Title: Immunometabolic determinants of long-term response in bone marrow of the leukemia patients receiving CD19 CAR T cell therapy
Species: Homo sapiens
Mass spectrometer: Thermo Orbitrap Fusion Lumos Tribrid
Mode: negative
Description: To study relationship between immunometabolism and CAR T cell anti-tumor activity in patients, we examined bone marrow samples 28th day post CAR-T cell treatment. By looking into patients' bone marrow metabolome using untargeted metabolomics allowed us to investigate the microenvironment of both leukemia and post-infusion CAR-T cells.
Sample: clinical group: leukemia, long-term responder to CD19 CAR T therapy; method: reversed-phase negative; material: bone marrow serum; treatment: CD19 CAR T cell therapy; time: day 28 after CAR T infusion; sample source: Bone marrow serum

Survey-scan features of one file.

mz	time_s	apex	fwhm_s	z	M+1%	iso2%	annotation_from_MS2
509.2756	511	1.6e6	3	-	-	-	C27H41O9-
470.2584	512	4.8e6	2	1	30	-	C24H40NO6S-
514.2480	512	3.9e6	2	1	32	-
385.1689	512	3.4e6	2	-	-	-
371.1533	512	3.2e6	2	-	-	-
313.2386	512	1.8e6	2	-	-	-
455.1750	512	1.5e6	2	-	-	-
278.9877	513	1.5e6	4	-	-	-
540.3308	514	1.1e7	29	1	28	-
207.1026	516	1.7e6	3	-	-	-
469.1717	516	5.3e6	3	1	24	-	C22H29O11-
528.2638	517	1.2e7	6	1	31	4
466.2578	517	2.7e6	3	1	21	-
550.2458	517	1.7e6	5	1	38	-	C26H41NNaO8S-
279.1235	518	6.6e8	2	1	16	2	C15H19O5-
151.0401	518	6.7e7	2	1	9	-	C8H7O3-
301.1058	518	4.3e7	3	1	16	2	C15H18NaO5-
107.0502	518	2.4e7	2	1	8	-
581.2369	518	1.9e7	2	1	35	6
603.2194	518	1.3e7	2	1	32	6
379.0490	518	1.1e7	2	1	21	7
612.1672	518	1.0e7	2	1	60	15
774.4567	518	7.1e6	3	1	42	12
597.2031	518	5.8e6	2	1	34	-
800.4724	518	4.8e6	3	1	45	14
615.1755	518	4.7e6	2	1	40	37
790.4517	518	3.1e6	3	1	42	-
625.2015	518	2.7e6	3	1	30	-
914.2795	518	2.2e6	2	1	54	-
401.0308	518	2.0e6	3	1	34	-
619.1860	518	2.0e6	3	1	38	101
291.0074	518	2.2e6	37	-	-	-
424.0467	518	2.0e6	4	1	21	-
556.3254	519	4.4e6	3	1	24	-
240.9906	519	2.8e6	3	-	-	-
369.0932	519	1.4e6	5	-	-	-
567.3175	520	5.2e6	2	1	34	-
243.1602	521	2.3e6	2	-	-	-
235.9261	522	2.1e6	39	-	-	-
625.3600	523	9.6e6	3	1	37	9	C33H53O11-
256.9854	523	4.6e6	3	-	-	-
480.3098	523	3.2e6	32	-	-	-
591.3192	524	8.9e6	3	1	37	8	C33H43N4O6-
305.0035	524	1.4e6	32	-	-	-
253.1445	524	2.0e6	2	-	-	-
209.1546	524	1.7e6	2	-	-	-
255.1602	526	3.8e6	3	1	15	-	C14H23O4-
356.9987	527	1.5e6	55	-	-	-
320.9981	527	1.5e6	9	-	-	-
174.9561	527	1.5e6	42	-	-	-
566.3464	528	6.9e6	32	1	30	-	LPC 18:1, C26H52NO7P [M+HCOO]-
506.3252	528	2.0e6	31	-	-	-
323.0137	528	1.9e6	49	-	-	-
425.1820	530	3.7e7	3	1	23	4
611.3806	530	1.9e6	5	1	34	-	C33H55O10-
448.3072	530	1.4e7	2	1	29	-	C26H42NO5-
607.3495	530	1.2e7	2	1	37	-
493.1693	530	2.6e6	3	1	25	-
314.9888	530	2.1e6	3	-	-	-
449.3277	530	1.5e6	2	1	27	-
413.2007	531	4.7e6	5	1	25	-
274.9759	532	2.7e6	3	-	-	-
625.3600	532	2.1e6	3	1	42	-	C33H53O11-
269.1757	533	2.1e6	2	-	-	-
447.2603	534	7.6e6	2	1	25	-	C22H39O9-
609.3649	534	3.6e6	4	1	36	-
369.1740	537	3.3e6	6	1	21	-
293.1760	537	5.1e6	3	1	17	-
471.2602	537	2.7e6	3	1	29	-	C24H39O9-
236.1054	537	1.7e6	2	-	-	-
257.1758	538	7.1e6	2	1	15	-
207.1390	538	4.5e6	5	1	14	-
625.3599	539	2.4e6	3	1	32	-	C33H53O11-
247.0000	539	1.6e6	33	-	-	-
309.1016	540	5.7e6	5	1	13	-	C12H21O7S-
341.0041	540	2.0e6	64	-	-	-
355.0198	540	1.8e6	51	-	-	-
267.1237	541	6.8e6	3	-	-	-	C14H19O5-
374.2449	541	4.3e6	3	1	21	-
420.2509	541	2.0e6	3	-	-	-
524.3360	541	1.8e6	20	1	28	-	C25H51NO8P-
308.9981	541	1.7e6	58	-	-	-
507.2236	542	5.6e6	3	1	29	-	C26H35O10-
481.2808	543	3.0e7	3	1	30	5	C26H41O8-
591.3422	543	2.0e6	4	1	32	-
549.2684	543	1.6e6	2	-	-	-
345.1014	544	3.5e6	5	1	20	-	C15H21O7S-
497.2758	544	2.6e7	3	1	29	6	C26H41O9-
519.2578	544	2.2e6	3	1	30	-
625.3602	544	1.6e6	5	1	39	-	C33H53O11-
376.2258	546	2.1e6	3	1	19	-	C18H35NO5P-
449.3277	549	1.0e7	2	1	30	-
495.3329	549	6.2e6	3	1	29	-
517.3149	549	1.6e6	3	-	-	-
473.2759	552	1.3e7	3	1	24	-	C24H41O9-
293.1759	555	2.0e6	3	-	-	-	C17H25O4-
283.1913	556	7.0e6	5	1	17	-
194.0822	556	5.4e6	2	-	-	-
307.1917	557	2.3e6	6	1	16	-
319.1917	560	3.1e6	3	-	-	-	C19H27O4-
397.2234	561	2.4e6	3	-	-	-	C21H33O7-
471.2425	561	1.8e6	6	1	27	-
554.3466	562	3.6e6	14	1	31	-
311.1689	562	2.6e6	47	-	-	-	C17H27O3S-
475.2916	566	3.1e6	4	1	26	-	C24H43O9-
609.3651	568	3.5e6	4	1	36	-
469.2269	569	1.9e6	7	1	27	-
321.2073	569	1.9e6	3	-	-	-
309.2073	570	1.0e7	3	1	20	-
447.2758	570	2.4e6	2	-	-	-
285.2070	571	1.4e7	3	1	18	-
378.2414	571	5.4e6	3	1	20	-
333.2073	571	2.1e6	3	-	-	-
307.1895	571	1.6e6	2	-	-	-
449.3277	572	3.0e6	3	1	30	-
297.2073	574	4.4e6	4	1	18	-
526.3516	578	1.7e6	15	1	29	-	C25H53NO8P-
450.2607	581	2.2e6	5	1	23	-	LPE 16:1, C21H42NO7P [M-H]-
335.2230	583	2.1e6	3	-	-	-
586.3157	583	1.8e6	3	-	-	-	LPC 20:5, C28H48NO7P [M+HCOO]-
449.2549	584	6.8e6	3	-	-	-
299.2229	584	2.0e6	3	-	-	-
239.0674	585	5.2e6	2	-	-	-	C10H11N2O5-
500.2786	585	1.9e6	3	-	-	-
311.2230	586	2.9e7	3	1	20	2
333.2049	586	2.3e6	3	-	-	-	C18H30NaO4-
562.3153	586	2.2e6	6	1	30	-	LPC 18:3, C26H48NO7P [M+HCOO]-
429.3013	587	3.6e6	2	1	28	-	C27H41O4-
476.2785	587	3.5e6	2	-	-	-	LPE 18:2, C23H44NO7P [M-H]-
528.2639	587	1.6e6	14	-	-	-	C26H42NO8S-
603.3184	587	1.5e6	2	-	-	-
524.2784	588	1.4e7	3	1	33	-	LPE 22:6, C27H44NO7P [M-H]-
512.2994	588	1.0e7	4	1	27	5	LPC 14:0, C22H46NO7P [M+HCOO]-
452.2788	588	3.3e6	4	1	23	-
500.2785	591	1.8e7	2	1	29	-
233.1547	592	2.8e6	2	-	-	-
552.3676	592	1.6e6	14	1	29	-
476.2785	593	3.7e7	3	1	26	4	LPE 18:2, C23H44NO7P [M-H]-
544.2661	593	1.7e6	3	-	-	-
453.3226	595	2.4e6	3	1	29	-	C26H45O6-
517.2445	598	1.6e6	3	1	29	-	C28H37O9-
538.3153	600	1.4e7	5	1	29	-
478.2941	600	4.1e6	5	1	26	-	C23H45NO7P-
297.2437	600	1.5e6	3	-	-	-
313.2387	602	5.8e6	2	1	19	-
802.5608	603	9.2e6	80	1	48	-	C42H80NO8P [M+HCOO]-
804.5756	603	7.6e6	90	1	49	-
612.3314	603	6.2e6	4	1	33	7	LPC 22:6, C30H50NO7P [M+HCOO]-
830.5917	603	5.7e6	81	-	-	-	PC 36:2, C44H84NO8P [M+HCOO]-
552.3101	603	1.6e6	4	1	27	-
828.5764	603	3.5e6	78	1	50	-
854.5919	603	2.9e6	88	1	57	-	PC 38:4, C46H84NO8P [M+HCOO]-
745.5517	605	2.1e6	74	-	-	-	SM 34:2;O2, C39H77N2O6P [M+HCOO]-
502.2942	606	2.4e6	3	-	-	-	LPE 20:3, C25H46NO7P [M-H]-
367.1584	607	1.1e7	12	1	21	4
588.3312	609	1.5e7	4	1	31	6	LPC 20:4, C28H50NO7P [M+HCOO]-
528.3097	609	3.4e6	4	1	29	-	C27H47NO7P-
831.5954	610	2.7e6	87	-	-	-
452.2787	612	1.6e7	3	1	22	4	LPE 16:0, C21H44NO7P [M-H]-
433.3328	613	7.9e6	2	1	31	-
479.3381	613	3.1e6	2	1	28	-
250.1448	614	7.7e6	3	1	15	-
489.3588	616	2.2e6	2	-	-	-
504.3098	617	1.7e7	5	1	27	5	C25H47NO7P-
554.3022	617	1.8e6	5	1	21	34
564.3309	618	6.4e7	6	1	32	6	LPC 18:2, C26H50NO7P [M+HCOO]-
632.3191	618	1.8e6	5	1	30	-	C28H52NNaO11P-
1083.6636	618	1.4e6	4	1	57	22
526.3153	618	1.6e6	6	1	30	-
478.2941	621	1.1e7	3	1	26	4	LPE 18:1, C23H46NO7P [M-H]-
365.2696	621	3.2e6	2	-	-	-
249.1496	623	1.7e6	3	-	-	-	C15H21O3-
568.3621	625	4.0e7	16	1	29	6
311.1689	626	2.7e6	33	-	-	-	C17H27O3S-
508.3410	627	1.1e7	15	1	28	5	C25H51NO7P-
436.2838	627	2.1e6	4	1	22	-	C21H43NO6P-
341.2698	629	2.6e6	2	-	-	-
309.1016	631	2.0e6	21	1	14	-	C12H21O7S-
298.9431	635	6.7e6	15	1	5	-
517.3901	638	1.9e6	3	1	38	-
824.5455	640	1.8e6	97	1	50	-	PC 36:5, C44H78NO8P [M+HCOO]-
441.3590	641	1.6e6	2	-	-	-
465.3588	641	2.0e6	4	1	28	-
391.2854	645	1.9e6	3	-	-	-
590.3470	647	2.0e6	11	-	-	-	LPC 20:3, C28H52NO7P [M+HCOO]-
489.3587	648	2.0e6	7	1	30	-
391.2855	649	1.9e6	3	-	-	-
443.3171	651	1.5e6	4	1	28	-
465.3588	654	2.2e6	9	1	32	-
535.4006	655	1.7e6	14	1	36	-
353.1426	655	1.9e6	2	-	-	-
511.4005	655	1.6e6	3	-	-	-	C30H55O6-
540.3310	658	3.0e6	18	1	28	-
850.5607	658	2.8e6	54	-	-	-	PC 38:6, C46H80NO8P [M+HCOO]-
439.3433	659	3.1e6	3	1	25	-	C26H47O5-
463.3434	661	2.0e6	6	1	32	-
134.8946	661	1.9e6	6	-	-	-
379.1582	662	1.1e7	3	1	26	-
411.3484	662	2.1e6	4	-	-	-
245.1030	662	1.8e6	9	-	-	-	C11H17O6-
173.0455	664	4.8e6	9	1	8	-	C7H9O5-
421.3328	664	1.5e6	7	1	31	-
143.0714	665	1.8e6	6	-	-	-
279.2328	665	2.6e6	2	-	-	-
429.1954	666	3.1e6	3	1	25	-
491.3744	667	1.7e6	11	1	33	-
517.3899	668	1.9e6	13	-	-	-
511.4005	668	1.6e6	4	1	32	-
445.3328	668	1.0e7	4	1	32	-
178.9937	673	2.3e6	32	-	-	-	C4HF6O-
537.4163	674	2.0e7	4	1	35	-
559.3982	674	1.9e6	4	1	33	-
467.3744	675	1.1e7	4	1	31	-	C28H51O5-
539.4315	675	8.2e6	3	1	35	-
391.0012	676	2.4e6	105	-	-	-
573.4526	676	2.4e6	3	1	41	-
182.9884	676	2.2e6	32	-	-	-	C3HF6O2-
339.0071	677	1.6e6	71	-	-	-
373.0104	678	2.1e6	77	-	-	-
401.0050	678	2.0e6	128	-	-	-
368.9983	678	1.7e6	110	-	-	-
351.0077	678	1.6e6	77	-	-	-
323.0136	678	1.5e6	44	-	-	-
387.0261	678	1.4e6	70	-	-	-
467.3744	681	6.6e6	3	1	34	-	C28H51O5-
405.0171	681	2.6e6	75	-	-	-
419.0329	681	1.4e6	58	-	-	-
291.0073	681	1.4e6	129	-	-	-
539.4318	681	1.3e7	3	1	37	-	C32H59O6-
447.3484	681	4.3e6	7	1	30	-
397.2055	681	2.7e6	19	1	25	-	C21H33O5S-
244.9082	681	2.3e6	15	-	-	-
513.0187	681	1.4e6	27	-	-	-
115.9207	682	1.7e7	17	-	-	-
132.9234	682	1.1e7	16	-	-	-
355.1582	682	8.2e6	3	1	23	-
173.0455	682	4.7e6	9	-	-	-	C7H9O5-
101.9337	682	2.4e6	15	-	-	-
114.9341	682	2.2e6	9	-	-	-
116.9210	682	1.9e6	17	-	-	-
487.0205	682	1.8e6	129	-	-	-
415.0210	682	1.5e6	59	-	-	-
100.9336	683	1.9e7	16	-	-	-
144.9235	683	1.4e7	16	-	-	-
591.4634	683	3.6e6	8	1	40	-	C36H63O6-
246.9052	683	2.5e6	14	-	-	-
145.9236	683	1.7e6	13	-	-	-
511.4004	684	2.4e6	5	1	35	-
433.0117	685	2.0e6	133	-	-	-
439.3797	685	1.4e6	4	-	-	-
399.0082	685	1.4e6	111	-	-	-
116.9285	686	4.3e7	9	-	-	-
381.1737	686	1.6e7	3	1	27	-
265.1478	686	5.3e6	5	1	15	-	C12H26O4S [M-H]-
117.9286	686	5.1e6	9	-	-	-
281.2483	686	2.7e6	2	-	-	-
245.1030	686	2.1e6	8	-	-	-
465.0181	686	1.9e6	130	-	-	-
519.4053	686	1.8e6	8	-	-	-
539.4318	687	8.3e6	4	1	33	-	C32H59O6-
134.8946	687	3.1e6	9	-	-	-
473.3637	687	2.9e6	7	1	33	-
493.3899	687	2.3e6	9	1	40	-
449.3639	687	1.5e6	12	1	35	-
469.0298	687	1.7e6	97	-	-	-
423.0080	688	2.4e6	97	1	17	-
437.0235	688	2.1e6	79	-	-	-
358.9948	688	1.8e6	80	-	-	-
497.0244	688	1.7e6	55	-	-	-
447.0277	688	1.6e6	46	-	-	-
383.0139	688	1.5e6	110	-	-	-
241.0104	688	1.4e6	80	-	-	-
583.2565	695	1.2e7	2	1	36	7
605.2389	695	1.6e6	3	1	38	-
134.8946	697	1.5e6	7	-	-	-
591.4634	698	2.3e6	6	-	-	-	C36H63O6-
473.2827	698	2.3e6	6	1	33	-
369.1739	698	1.0e7	6	1	21	4
425.3640	698	7.7e6	3	1	28	-
457.2266	698	4.7e6	2	1	34	-
447.3471	698	2.4e6	3	-	-	-
501.3950	698	1.7e6	4	1	35	-
567.4629	698	1.4e6	10	-	-	-
593.4791	705	7.8e6	12	1	38	-	C36H65O6-
356.9983	708	1.9e6	111	-	-	-
573.4525	708	1.7e6	9	1	41	-
495.4056	713	1.7e6	5	1	35	-	C30H55O5-
455.0143	715	2.2e6	126	1	12	-
595.4948	728	8.1e6	14	1	41	-	C36H67O6-
575.4682	740	1.6e6	17	1	39	-
605.4066	745	1.9e6	6	1	31	-	C35H57O8-
421.0117	749	1.6e6	124	-	-	-
408.9925	753	1.4e6	109	-	-	-
557.4575	754	4.4e6	4	1	43	-
391.1796	754	1.5e6	5	-	-	-
473.0049	756	2.2e6	51	-	-	-
440.9988	756	1.9e6	66	-	-	-
374.9891	756	1.7e6	32	-	-	-
339.2000	756	1.6e6	18	-	-	-
551.0334	756	1.5e6	27	-	-	-
471.0086	757	1.8e6	44	-	-	-
418.9962	757	1.7e6	128	-	-	-
519.0268	757	1.5e6	72	-	-	-
439.0024	758	2.0e6	42	-	-	-
449.0060	758	1.7e6	58	-	-	-
453.0181	759	1.5e6	64	-	-	-
537.0177	759	2.1e6	30	-	-	-
481.0123	759	1.7e6	49	-	-	-
533.0056	760	2.0e6	33	-	-	-
451.0024	760	1.9e6	111	-	-	-
547.0215	760	1.9e6	35	-	-	-
500.9994	760	1.9e6	44	-	-	-
579.0279	760	1.6e6	39	-	-	-
297.1531	761	4.8e6	14	-	-	-	C16H25O3S-
483.0086	761	2.2e6	111	-	-	-
503.0152	761	1.8e6	35	-	-	-
466.9965	761	1.6e6	32	-	-	-
389.0049	761	1.5e6	134	-	-	-
325.1845	762	4.9e6	13	1	19	-	C18H29O3S-
375.1845	762	3.4e6	5	1	19	-
505.0113	762	2.3e6	43	-	-	-
515.0149	762	1.9e6	64	-	-	-
490.9957	762	1.6e6	30	-	-	-
468.9929	762	1.6e6	49	-	-	-
535.0217	762	1.5e6	35	-	-	-
495.0085	762	1.4e6	45	-	-	-
406.9959	762	1.7e6	42	-	-	-
569.0240	763	1.6e6	30	-	-	-
555.0083	770	1.8e6	25	-	-	-
597.0188	770	1.7e6	26	-	-	-
587.0149	770	1.6e6	22	-	-	-
629.0249	770	1.5e6	26	-	-	-
619.0211	773	1.5e6	20	-	-	-
563.0158	773	1.5e6	25	-	-	-
647.0156	774	2.0e6	12	-	-	-
565.0120	774	1.8e6	31	-	-	-
531.0094	774	1.8e6	29	-	-	-
499.0031	774	1.8e6	30	-	-	-
523.0021	774	1.7e6	25	-	-	-
615.0092	774	1.7e6	20	-	-	-
549.0002	774	1.5e6	10	-	-	-
601.0305	774	1.5e6	24	-	-	-
553.0126	774	1.4e6	26	-	-	-
311.1689	774	1.4e6	18	-	-	-
581.0067	774	1.4e6	21	-	-	-
651.0269	774	1.6e6	9	-	-	-
583.0026	774	1.4e6	21	-	-	-
488.9994	774	1.4e6	30	-	-	-
112.9856	775	1.1e7	26	-	-	-
297.1531	775	8.8e6	5	1	19	-	C16H25O3S-
511.2736	775	3.9e6	4	1	31	-
369.1740	775	2.3e6	5	-	-	-
521.0058	775	1.6e6	30	-	-	-
421.2270	776	1.9e6	6	-	-	-
328.9040	777	1.5e6	2	-	-	-
340.8596	778	1.9e7	8	-	-	-
558.7734	778	1.7e6	8	1	42	47
192.9288	779	6.5e6	10	-	-	-
488.7903	779	6.2e6	6	-	-	-
146.9234	779	5.8e6	10	-	-	-
344.8516	779	4.7e6	7	-	-	-
102.9335	779	3.7e6	10	-	-	-
194.9243	779	2.5e6	11	-	-	-
148.9188	779	2.4e6	10	-	-	-
148.9390	779	1.9e6	10	-	-	-
636.7213	779	1.7e6	6	-	-	-
104.9290	779	1.6e6	9	-	-	-
638.7175	780	9.0e6	6	-	-	-
637.7195	780	5.0e6	6	-	-	-
789.6421	780	3.9e6	5	1	68	37
786.6478	780	3.2e6	5	-	-	-
489.7884	781	1.4e7	7	-	-	-
639.7155	781	9.2e6	6	-	-	-
640.7136	781	7.7e6	6	1	67	36
788.6441	781	4.4e6	6	-	-	-
787.6458	781	4.4e6	6	-	-	-
341.8575	781	3.8e7	8	-	-	-
490.7863	781	2.2e7	7	-	-	-
491.7842	781	1.7e7	7	-	-	-
492.7823	781	9.8e6	7	1	43	21
565.7143	781	3.5e6	6	-	-	-
297.8677	781	3.4e6	8	-	-	-
564.7163	781	2.4e6	6	-	-	-
339.8560	781	1.9e6	8	-	-	-
714.6436	781	1.8e6	6	-	-	-
715.6418	781	1.6e6	5	1	62	36
713.6456	781	1.4e6	6	-	-	-
342.8553	782	4.9e7	8	-	-	-
343.8531	782	1.4e7	8	-	-	-
298.8655	782	5.9e6	7	-	-	-
566.7123	782	2.9e6	6	1	55	24
345.8504	782	2.1e6	9	-	-	-
147.9212	783	8.2e6	9	1	3	-
149.9369	783	7.4e6	9	1	2	-
485.7712	783	1.5e6	8	1	23	-
103.9314	783	1.4e6	9	-	-	-
193.9267	783	8.2e6	9	1	3	-
307.9073	784	2.0e6	6	-	-	-
332.8267	784	1.7e6	11	-	-	-
323.8848	786	4.0e6	5	-	-	-
